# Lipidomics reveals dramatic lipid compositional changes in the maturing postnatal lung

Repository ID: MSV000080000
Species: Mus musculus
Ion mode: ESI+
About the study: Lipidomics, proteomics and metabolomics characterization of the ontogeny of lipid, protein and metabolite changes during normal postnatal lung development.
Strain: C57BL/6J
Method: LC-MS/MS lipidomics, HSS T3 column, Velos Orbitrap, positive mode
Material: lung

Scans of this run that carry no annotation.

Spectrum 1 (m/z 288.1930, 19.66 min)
peak 271.1397 33,
peak 270.1985 25,
peak 252.1817 5,
peak 245.1381 7,
peak 231.1318 8,
peak 229.1837 6,
peak 228.1091 15,
peak 227.2455 16,
peak 200.2110 4,
peak 178.0823 9,
peak 106.0540 100

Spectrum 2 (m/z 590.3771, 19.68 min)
peak 573.3863 12,
peak 572.4194 84,
peak 183.9900 100

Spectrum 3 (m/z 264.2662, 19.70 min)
peak 247.0684 33,
peak 246.1710 100,
peak 235.2930 4,
peak 222.2739 6,
peak 220.1009 4,
peak 204.0849 67,
peak 195.1589 7,
peak 194.1582 6,
peak 190.2177 11,
peak 178.1602 13,
peak 176.2101 5,
peak 152.0996 6,
peak 150.1203 5,
peak 138.1116 4,
peak 137.1256 4,
peak 125.0371 6

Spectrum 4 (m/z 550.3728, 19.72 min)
peak 186.0760 18,
peak 185.0754 29,
peak 184.0718 100,
peak 104.1063 5

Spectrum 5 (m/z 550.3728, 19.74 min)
peak 533.2288 9,
peak 532.3049 100,
peak 530.3613 5,
peak 356.1707 6,
peak 185.9517 18,
peak 184.9625 32,
peak 183.9531 79

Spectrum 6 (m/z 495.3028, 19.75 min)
peak 478.3238 15,
peak 184.0715 100,
peak 104.1062 38

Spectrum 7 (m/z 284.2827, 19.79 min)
peak 267.1981 38,
peak 266.1741 100,
peak 265.3126 18,
peak 256.1370 9,
peak 254.2898 49,
peak 253.2899 17,
peak 252.2520 10,
peak 249.1690 6,
peak 242.1068 4,
peak 239.1638 10,
peak 238.2997 5,
peak 225.0839 16,
peak 224.1583 11,
peak 223.0880 5,
peak 213.1687 5,
peak 212.1625 8,
peak 202.1056 6,
peak 123.0887 6,
peak 122.1051 6,
peak 121.1088 4,
peak 98.1197 4

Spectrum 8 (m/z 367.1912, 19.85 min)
peak 350.2221 26,
peak 349.1931 100,
peak 331.2697 33,
peak 325.1288 17,
peak 321.3438 13,
peak 311.2938 16,
peak 308.3149 13,
peak 297.1993 27,
peak 293.2377 21,
peak 285.2547 10,
peak 283.2140 37,
peak 269.1360 44,
peak 265.2886 14,
peak 254.9223 13,
peak 247.1732 24,
peak 241.0654 16,
peak 227.0473 22,
peak 222.0776 9,
peak 213.0719 9,
peak 193.0902 11,
peak 149.1672 12,
peak 85.1070 11

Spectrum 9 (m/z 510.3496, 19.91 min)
peak 493.2921 10,
peak 492.3276 97,
peak 465.4044 6,
peak 437.3287 4,
peak 183.9956 100

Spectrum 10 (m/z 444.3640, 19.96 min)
peak 444.3635 100,
peak 429.1708 17,
peak 427.2767 5,
peak 426.3177 8,
peak 401.3397 4,
peak 399.2889 6,
peak 386.3384 9,
peak 385.2959 21,
peak 384.1778 5,
peak 381.3169 3,
peak 368.3158 3,
peak 367.3352 13,
peak 356.3351 5,
peak 309.2923 5,
peak 297.1983 2,
peak 283.2199 3,
peak 280.6888 3,
peak 269.1360 3,
peak 265.2527 7,
peak 247.1801 5,
peak 149.1143 2,
peak 144.8806 15

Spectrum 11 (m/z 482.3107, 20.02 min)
peak 465.3360 30,
peak 464.2935 100,
peak 462.2957 4,
peak 341.2412 17,
peak 340.3465 4,
peak 339.2838 5,
peak 283.0757 5

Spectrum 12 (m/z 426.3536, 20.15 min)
peak 368.2009 9,
peak 367.2619 100,
peak 325.2528 5,
peak 311.1731 18,
peak 297.1547 22,
peak 283.1448 26,
peak 269.1658 18,
peak 265.2829 28,
peak 255.1225 16,
peak 247.2215 13,
peak 241.1150 9,
peak 227.1397 5,
peak 157.1060 6

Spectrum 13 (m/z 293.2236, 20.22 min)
peak 276.1160 10,
peak 275.1011 21,
peak 265.1918 9,
peak 251.1656 18,
peak 250.1533 43,
peak 237.1556 18,
peak 236.1187 79,
peak 225.1511 13,
peak 223.0590 23,
peak 221.1248 100,
peak 211.0670 25,
peak 209.0585 17,
peak 201.1105 17,
peak 197.1280 12,
peak 195.0958 7,
peak 183.0021 13,
peak 178.1591 10,
peak 164.1472 16,
peak 159.1551 7,
peak 153.1337 7,
peak 138.0909 8,
peak 124.0798 10

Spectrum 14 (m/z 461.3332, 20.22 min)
peak 452.3276 25,
peak 444.1684 92,
peak 443.2161 100,
peak 431.2631 15,
peak 427.3523 15,
peak 426.2022 18,
peak 425.1955 38,
peak 419.2682 54,
peak 417.8859 17,
peak 416.2389 19,
peak 403.2523 39,
peak 402.2546 16,
peak 401.2475 47,
peak 387.1129 18,
peak 386.2822 13,
peak 351.1954 15,
peak 314.1097 14,
peak 303.1483 23,
peak 289.1665 36,
peak 259.0865 16,
peak 255.1931 12,
peak 155.0373 11

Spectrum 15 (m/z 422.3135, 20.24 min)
peak 405.2903 65,
peak 404.1593 44,
peak 387.2933 12,
peak 377.3037 77,
peak 365.1578 5,
peak 364.2134 10,
peak 363.2363 100,
peak 362.2180 4,
peak 341.1339 5,
peak 334.2776 5,
peak 331.1938 23,
peak 313.3045 22,
peak 312.2908 5,
peak 311.2102 9,
peak 295.2025 15,
peak 294.2660 4,
peak 285.3167 5,
peak 283.2103 5,
peak 245.1778 4

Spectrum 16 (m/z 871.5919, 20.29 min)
peak 763.0169 7,
peak 686.6082 8,
peak 589.6068 5,
peak 579.5293 5,
peak 429.4185 6,
peak 373.2075 8,
peak 322.0602 6,
peak 266.8464 6,
peak 262.0794 8,
peak 245.0526 6,
peak 204.7731 6,
peak 203.0062 11,
peak 185.0740 6,
peak 184.0714 100,
peak 114.9033 6,
peak 107.8438 6

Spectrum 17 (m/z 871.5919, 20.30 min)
peak 854.3090 9,
peak 853.5093 11,
peak 851.4696 5,
peak 841.3058 12,
peak 828.5171 5,
peak 797.4597 14,
peak 786.4705 5,
peak 777.4637 8,
peak 768.5994 7,
peak 767.4884 17,
peak 686.6775 100,
peak 685.6860 8,
peak 589.2607 6,
peak 588.4301 4,
peak 567.2588 11

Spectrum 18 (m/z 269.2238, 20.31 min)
peak 252.1885 6,
peak 251.1574 100,
peak 241.2704 9,
peak 237.2294 6,
peak 233.2601 14,
peak 227.1393 22,
peak 213.1303 23,
peak 210.1700 6,
peak 209.1351 5,
peak 201.1051 5,
peak 199.2073 21,
peak 195.1086 7,
peak 187.2100 10,
peak 185.1416 18,
peak 173.0795 11,
peak 171.1547 10,
peak 159.0460 10,
peak 149.0437 5,
peak 147.1129 6,
peak 145.0768 6,
peak 135.1437 5,
peak 131.1021 5

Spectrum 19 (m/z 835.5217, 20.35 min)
peak 818.5665 4,
peak 651.4850 100

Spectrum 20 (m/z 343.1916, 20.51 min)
peak 326.2971 16,
peak 325.2365 100,
peak 315.2259 6,
peak 311.2458 8,
peak 307.3472 7,
peak 299.1551 9,
peak 298.2523 19,
peak 285.2367 9,
peak 284.1743 9,
peak 269.2014 13,
peak 251.2195 10,
peak 243.2332 6,
peak 240.1603 8,
peak 233.2135 5,
peak 231.1306 13,
peak 227.1177 5,
peak 211.1887 7,
peak 173.0637 9,
peak 171.1302 5,
peak 169.1290 6,
peak 165.0865 8,
peak 162.9625 6

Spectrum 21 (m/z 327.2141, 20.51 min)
peak 327.2146 100,
peak 98.9837 3

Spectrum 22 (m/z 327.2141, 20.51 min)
peak 309.2006 46,
peak 295.1866 10,
peak 291.1305 6,
peak 285.2111 9,
peak 281.1663 8,
peak 267.1627 22,
peak 256.9790 5,
peak 253.2525 17,
peak 250.9933 100,
peak 235.2022 6,
peak 217.1859 9,
peak 174.9208 5,
peak 137.0904 5

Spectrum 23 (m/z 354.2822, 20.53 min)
peak 337.2850 40,
peak 294.2374 5,
peak 175.0809 67,
peak 103.0311 100

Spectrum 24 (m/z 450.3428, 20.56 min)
peak 434.0231 6,
peak 433.2643 14,
peak 432.3640 41,
peak 420.4990 6,
peak 415.2536 5,
peak 405.2060 100,
peak 394.2309 4,
peak 392.2520 14,
peak 391.2205 43,
peak 390.3250 11,
peak 387.3319 8,
peak 374.2706 5,
peak 369.1664 7,
peak 307.2244 6,
peak 296.2696 6,
peak 289.1794 6,
peak 275.1074 5,
peak 149.0365 10,
peak 127.1058 9

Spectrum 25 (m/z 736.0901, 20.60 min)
peak 719.0364 14,
peak 718.0564 33,
peak 677.0499 5,
peak 676.0176 100,
peak 184.9615 8,
peak 184.0156 44,
peak 172.0865 21

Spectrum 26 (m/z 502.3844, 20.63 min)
peak 459.2447 15,
peak 443.2496 100,
peak 368.1946 32,
peak 367.1912 7,
peak 104.1063 44

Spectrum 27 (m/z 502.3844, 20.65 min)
peak 485.3857 7,
peak 484.2935 7,
peak 459.1864 8,
peak 444.2312 10,
peak 443.2203 100,
peak 442.2167 50,
peak 441.1914 16,
peak 361.2043 9

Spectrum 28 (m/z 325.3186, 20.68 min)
peak 308.0679 24,
peak 307.1833 100,
peak 289.3219 15,
peak 283.2202 6,
peak 280.2422 65,
peak 279.2887 14,
peak 268.2379 6,
peak 267.2137 16,
peak 266.1647 7,
peak 265.1800 42,
peak 254.2099 10,
peak 251.2458 11,
peak 247.2016 5,
peak 233.2210 15,
peak 215.2354 5,
peak 207.1094 7,
peak 197.1907 4,
peak 195.2011 6,
peak 193.1779 4,
peak 181.2267 4,
peak 127.1367 5,
peak 123.0812 6

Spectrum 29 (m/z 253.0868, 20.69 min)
peak 236.1522 37,
peak 235.1358 100,
peak 217.1622 5,
peak 211.0684 19,
peak 207.0961 6,
peak 196.1006 67,
peak 195.0531 12,
peak 194.1314 4,
peak 193.0759 7,
peak 178.1589 20,
peak 138.0430 27,
peak 98.0069 6

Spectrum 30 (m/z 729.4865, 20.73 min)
peak 711.4808 14,
peak 670.4865 6,
peak 425.2250 28,
peak 352.2439 6,
peak 351.2030 100,
peak 327.1819 8

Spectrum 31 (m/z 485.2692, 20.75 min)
peak 467.3663 8,
peak 426.0942 5,
peak 425.2103 100,
peak 351.1865 44

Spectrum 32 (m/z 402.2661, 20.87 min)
peak 402.2665 100,
peak 283.2607 100

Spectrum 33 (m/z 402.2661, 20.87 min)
peak 342.2390 8,
peak 283.2520 100

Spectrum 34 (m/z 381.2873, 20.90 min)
peak 363.2784 100,
peak 361.2440 5,
peak 307.2568 6,
peak 289.8333 6,
peak 289.1846 77,
peak 288.2276 26,
peak 287.2115 24,
peak 271.1984 24,
peak 270.1559 8,
peak 269.1942 10,
peak 261.2341 4,
peak 247.2326 5,
peak 246.2610 4,
peak 205.1094 5,
peak 204.1509 6,
peak 203.1249 4

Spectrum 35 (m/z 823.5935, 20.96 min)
peak 805.5956 100,
peak 804.9918 62,
peak 793.3552 87,
peak 787.7334 29,
peak 785.4781 38,
peak 780.5007 48,
peak 773.4550 51,
peak 765.4600 35,
peak 764.3746 42,
peak 763.2449 96,
peak 762.2850 35,
peak 749.3555 81,
peak 729.6671 38,
peak 720.4642 44,
peak 672.2255 32,
peak 670.8854 41,
peak 543.2180 48,
peak 540.2267 28,
peak 519.2457 49,
peak 506.0896 42,
peak 497.2901 57,
peak 444.2231 31

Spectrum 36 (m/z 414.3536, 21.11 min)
peak 414.3503 52,
peak 355.2548 100,
peak 253.1737 12

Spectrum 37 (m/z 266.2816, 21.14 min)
peak 249.1286 9,
peak 248.2022 49,
peak 224.1452 7,
peak 223.2162 11,
peak 209.1057 100,
peak 208.1419 9,
peak 207.1191 13,
peak 194.2108 16,
peak 153.1997 4,
peak 151.1442 9,
peak 113.0927 4

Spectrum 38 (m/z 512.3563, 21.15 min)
peak 495.2878 6,
peak 494.3210 100,
peak 492.3008 4,
peak 439.3655 12,
peak 185.9882 5,
peak 184.9665 7,
peak 184.0039 15

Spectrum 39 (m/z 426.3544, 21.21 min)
peak 426.3491 100,
peak 408.2561 5,
peak 381.3626 4,
peak 368.2891 7,
peak 367.2598 80,
peak 325.2753 4,
peak 311.1326 13,
peak 297.1322 15,
peak 283.1274 17,
peak 269.1000 14,
peak 265.1827 20,
peak 255.1115 9,
peak 247.2555 8,
peak 241.1373 6,
peak 156.9954 4

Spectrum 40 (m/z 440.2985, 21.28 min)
peak 440.3000 58,
peak 422.2901 62,
peak 366.2648 20,
peak 365.2612 4,
peak 286.2992 55,
peak 285.2961 19,
peak 284.2925 29,
peak 268.2889 100,
peak 267.2856 37,
peak 266.2821 70

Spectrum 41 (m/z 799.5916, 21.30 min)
peak 782.4924 14,
peak 781.5380 50,
peak 764.3551 17,
peak 763.4392 20,
peak 755.7450 9,
peak 741.5347 24,
peak 740.5640 16,
peak 739.4777 34,
peak 738.4546 63,
peak 726.3699 17,
peak 725.4832 67,
peak 640.3754 10,
peak 610.4791 19,
peak 609.4897 10,
peak 605.8725 12,
peak 575.5402 11,
peak 520.1336 10,
peak 519.1735 100,
peak 518.4484 13,
peak 495.2174 23,
peak 400.3477 33,
peak 184.0107 12

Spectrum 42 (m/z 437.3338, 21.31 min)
peak 420.2836 37,
peak 364.2579 10,
peak 284.2925 39,
peak 266.2817 100,
peak 175.0442 5

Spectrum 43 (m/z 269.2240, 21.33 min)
peak 251.1155 100,
peak 241.0752 42,
peak 233.2626 21,
peak 227.1429 36,
peak 223.2287 14,
peak 215.1129 10,
peak 213.1406 74,
peak 201.1446 50,
peak 199.0356 93,
peak 187.0974 41,
peak 185.0424 82,
peak 173.1639 27,
peak 171.0535 98,
peak 161.1808 8,
peak 159.0526 13,
peak 157.0224 53,
peak 147.1493 15,
peak 145.0887 14,
peak 143.0903 14,
peak 135.1813 9,
peak 131.1636 22,
peak 117.0921 12

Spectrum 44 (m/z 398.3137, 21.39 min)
peak 361.7188 11,
peak 339.3024 11,
peak 339.2488 38,
peak 324.2574 16,
peak 317.8157 11,
peak 306.2489 100,
peak 305.2448 17,
peak 228.8003 11,
peak 132.8802 10

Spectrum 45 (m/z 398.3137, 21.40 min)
peak 389.6932 5,
peak 381.2609 100,
peak 380.3317 30,
peak 363.3080 12,
peak 353.3614 16,
peak 340.1268 8,
peak 339.1952 24,
peak 338.2396 8,
peak 325.2196 25,
peak 311.2492 5,
peak 306.2169 16,
peak 300.3016 11,
peak 299.1424 67,
peak 289.2934 19,
peak 288.2151 4,
peak 287.2263 5,
peak 199.0392 11

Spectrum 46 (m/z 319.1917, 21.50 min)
peak 302.1646 28,
peak 301.2719 100,
peak 287.1736 31,
peak 283.0421 31,
peak 277.1392 16,
peak 276.1774 30,
peak 274.1993 11,
peak 269.2799 10,
peak 262.2320 30,
peak 260.0478 11,
peak 259.0582 22,
peak 249.1648 13,
peak 247.0938 10,
peak 245.3017 19,
peak 221.1656 39,
peak 219.0946 20,
peak 209.1528 13,
peak 179.1295 12,
peak 177.1440 18,
peak 164.0737 11,
peak 151.0581 33,
peak 121.1525 11

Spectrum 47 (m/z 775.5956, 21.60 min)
peak 758.5643 29,
peak 757.4822 100,
peak 745.6097 27,
peak 739.4130 21,
peak 731.4224 29,
peak 717.5469 15,
peak 716.4508 17,
peak 715.6071 18,
peak 712.3798 18,
peak 702.4592 16,
peak 701.5452 57,
peak 699.4087 17,
peak 691.1614 33,
peak 685.6779 24,
peak 677.6266 29,
peak 652.6044 20,
peak 496.4781 15,
peak 495.1893 45,
peak 473.3207 45,
peak 452.3331 17,
peak 423.2489 16,
peak 184.0742 22

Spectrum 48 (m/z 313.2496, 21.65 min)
peak 295.2302 100,
peak 285.2132 4,
peak 271.1884 4,
peak 257.1630 4,
peak 239.1315 6,
peak 229.1671 7,
peak 225.1986 5,
peak 215.1615 14,
peak 213.1217 11,
peak 211.1880 6,
peak 201.1289 11,
peak 199.1074 8,
peak 187.0928 5,
peak 173.1357 8,
peak 159.0828 6

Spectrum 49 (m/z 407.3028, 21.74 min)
peak 389.2531 70,
peak 388.3080 8,
peak 361.2723 4,
peak 333.2753 11,
peak 325.2623 13,
peak 315.1812 100,
peak 314.1842 44,
peak 313.1967 25,
peak 311.2146 6,
peak 297.1850 27,
peak 296.1673 16,
peak 295.1572 8,
peak 287.1695 5,
peak 285.2100 5,
peak 230.1330 5,
peak 217.1521 9,
peak 216.1164 8,
peak 215.1029 7,
peak 204.1220 6,
peak 203.1545 6,
peak 202.1083 6,
peak 201.1873 5

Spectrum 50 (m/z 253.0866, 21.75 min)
peak 236.1774 32,
peak 235.1701 100,
peak 217.2576 5,
peak 210.8690 23,
peak 197.0352 4,
peak 196.1010 66,
peak 195.0651 16,
peak 194.0821 5,
peak 193.0407 7,
peak 189.1543 4,
peak 178.0910 21,
peak 138.0568 26,
peak 98.0851 4

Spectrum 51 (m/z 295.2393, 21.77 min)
peak 277.1785 100,
peak 267.1734 9,
peak 259.2141 6,
peak 253.1979 12,
peak 239.1628 14,
peak 227.1872 7,
peak 225.1391 13,
peak 223.1660 5,
peak 221.2268 7,
peak 213.0786 21,
peak 211.1589 15,
peak 203.1024 35,
peak 199.0940 12,
peak 197.1406 6,
peak 187.0747 5,
peak 185.0783 13,
peak 183.0677 6,
peak 171.1397 16,
peak 169.1289 8,
peak 159.1694 5,
peak 149.1077 6,
peak 145.1134 5

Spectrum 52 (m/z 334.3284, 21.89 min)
peak 244.8436 91,
peak 244.0285 93,
peak 232.8701 85,
peak 189.8008 93,
peak 142.0454 96,
peak 106.0821 100,
peak 98.8653 91

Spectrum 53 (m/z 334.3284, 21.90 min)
peak 317.2739 30,
peak 316.1913 22,
peak 289.1998 100,
peak 277.2922 10,
peak 276.2839 9,
peak 271.1378 6,
peak 253.2598 5,
peak 243.2756 7,
peak 222.1278 6,
peak 169.1137 6,
peak 151.1280 9,
peak 137.8592 4,
peak 107.0784 64,
peak 89.0949 6

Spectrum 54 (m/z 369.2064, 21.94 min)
peak 351.3264 100,
peak 327.0997 28,
peak 313.1765 12,
peak 311.2478 12,
peak 309.2814 17,
peak 295.3299 19,
peak 287.3384 14,
peak 281.0753 11,
peak 277.1883 20,
peak 271.1657 10,
peak 259.2477 13,
peak 245.2738 10,
peak 243.2830 25,
peak 233.1525 21,
peak 215.1862 11,
peak 203.1456 17,
peak 189.1711 20,
peak 179.2329 12,
peak 161.1458 21,
peak 149.1626 12,
peak 147.1112 13,
peak 135.1657 27

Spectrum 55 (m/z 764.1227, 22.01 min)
peak 746.6292 20,
peak 745.5269 10,
peak 720.3317 7,
peak 719.5554 11,
peak 718.8739 15,
peak 706.6101 22,
peak 705.6488 11,
peak 704.5410 11,
peak 703.4738 8,
peak 691.5280 9,
peak 690.7341 9,
peak 689.3990 17,
peak 623.5199 100,
peak 579.4717 36,
peak 513.4418 8,
peak 508.2482 11,
peak 483.3082 8,
peak 471.4683 8,
peak 433.0862 7,
peak 409.1427 11,
peak 186.0347 12,
peak 183.9783 78

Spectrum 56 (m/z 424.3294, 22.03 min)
peak 365.2652 100,
peak 364.8920 28,
peak 353.3479 95,
peak 339.3323 34,
peak 310.3069 42,
peak 257.1269 28,
peak 177.8326 30,
peak 133.1012 29,
peak 105.0680 38,
peak 100.9202 25,
peak 95.0847 41

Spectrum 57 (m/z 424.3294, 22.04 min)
peak 407.2448 100,
peak 406.2696 32,
peak 389.3123 7,
peak 379.3250 19,
peak 378.0454 5,
peak 366.2147 5,
peak 365.2366 13,
peak 364.2458 6,
peak 361.2747 4,
peak 353.3679 6,
peak 315.3470 11,
peak 313.3051 5,
peak 295.0702 13

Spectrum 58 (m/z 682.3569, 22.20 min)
peak 637.3007 47,
peak 581.2385 100,
peak 525.1756 19

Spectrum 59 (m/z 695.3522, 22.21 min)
peak 686.7878 64,
peak 677.5687 100,
peak 676.7654 20,
peak 662.5880 14,
peak 637.1849 15,
peak 635.3857 27,
peak 632.4691 20,
peak 621.2335 22,
peak 619.3876 20,
peak 597.4850 82,
peak 596.7705 16,
peak 566.4976 15,
peak 565.4570 15,
peak 553.4620 16,
peak 465.8883 18,
peak 439.3155 25,
peak 427.4366 16,
peak 386.8741 15,
peak 353.2958 32,
peak 335.0499 17,
peak 184.0822 58,
peak 145.1232 24

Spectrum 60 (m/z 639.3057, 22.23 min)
peak 639.3071 14,
peak 583.2444 100,
peak 582.2421 22,
peak 527.1824 36,
peak 526.1798 17,
peak 395.0888 8,
peak 394.0873 9,
peak 393.0839 5

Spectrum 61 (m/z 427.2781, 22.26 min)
peak 410.2591 5,
peak 409.3340 8,
peak 369.3049 4,
peak 368.2097 18,
peak 367.2114 27,
peak 353.2116 15,
peak 324.2528 9,
peak 287.1630 20,
peak 269.0970 100,
peak 265.2418 4,
peak 129.0295 18,
peak 111.0482 5

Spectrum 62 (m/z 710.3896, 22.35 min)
peak 692.4191 15,
peak 673.9806 12,
peak 665.4817 4,
peak 654.5568 4,
peak 652.5553 4,
peak 650.5665 5,
peak 647.3705 6,
peak 638.1353 7,
peak 637.3368 100,
peak 607.1720 11,
peak 592.4015 4,
peak 478.3268 5,
peak 185.0308 4,
peak 184.0403 8

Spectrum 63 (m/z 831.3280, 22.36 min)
peak 813.6503 20,
peak 799.7860 4,
peak 786.6852 5,
peak 779.1215 4,
peak 772.4775 11,
peak 755.5643 4,
peak 746.6333 6,
peak 648.4622 5,
peak 194.9769 100,
peak 184.1934 12
